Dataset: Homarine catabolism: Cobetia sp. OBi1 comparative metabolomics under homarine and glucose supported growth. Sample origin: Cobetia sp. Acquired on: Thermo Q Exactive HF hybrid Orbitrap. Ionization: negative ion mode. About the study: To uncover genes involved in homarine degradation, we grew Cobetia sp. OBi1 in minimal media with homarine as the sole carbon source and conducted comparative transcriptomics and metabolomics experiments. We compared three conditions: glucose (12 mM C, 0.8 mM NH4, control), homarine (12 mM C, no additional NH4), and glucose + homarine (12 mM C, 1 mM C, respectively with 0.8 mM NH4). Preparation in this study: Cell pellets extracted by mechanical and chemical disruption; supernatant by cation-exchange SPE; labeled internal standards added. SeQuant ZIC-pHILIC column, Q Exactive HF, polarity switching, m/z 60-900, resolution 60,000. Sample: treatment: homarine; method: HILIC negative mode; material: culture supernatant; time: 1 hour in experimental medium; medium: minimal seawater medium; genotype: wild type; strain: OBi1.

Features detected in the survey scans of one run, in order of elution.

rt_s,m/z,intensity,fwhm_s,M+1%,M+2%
648,123.055,3.2e5,5,-,-
648,110.035,2.8e5,11,-,-
648,82.029,2.7e5,10,-,-
648,86.024,2.7e5,9,-,-
648,137.035,1.2e5,11,-,-
648,89.023,9.4e4,88,-,-
648,100.039,9.3e4,40,-,-
648,111.019,8.9e4,18,-,-
648,129.055,1.1e5,32,-,-
648,293.892,8.2e4,35,-,-
648,61.027,8.1e4,8,-,-
648,212.938,8.0e4,18,-,-
648,314.931,6.8e4,8,-,-
649,292.892,3.5e5,62,-,-
651,61.027,7.4e4,13,-,-
652,312.900,6.7e4,8,-,-
652,490.035,5.3e4,8,-,-
653,99.019,9.0e4,4,-,-
654,337.907,7.2e4,8,-,-
654,152.035,6.3e4,6,-,-
655,63.991,7.9e4,15,-,-
656,173.045,1.6e5,27,-,-
656,373.024,1.6e5,14,-,-
656,115.003,6.6e4,14,-,-
659,352.045,3.6e5,17,27,-
659,61.017,2.1e5,10,-,-
659,212.238,6.2e4,8,-,-
660,242.997,1.2e5,9,-,-
660,293.176,1.0e5,40,-,-
660,108.019,1.0e5,12,-,-
660,391.022,9.3e4,15,-,-
660,350.045,1.2e5,14,-,-
660,139.032,1.0e5,14,-,-
661,157.061,3.6e5,13,-,-
661,158.016,8.5e4,8,-,-
662,65.997,1.1e5,8,-,-
662,227.202,7.7e4,37,-,-
662,200.997,6.3e4,12,-,-
663,130.040,2.6e5,6,-,-
663,124.051,1.6e5,12,-,-
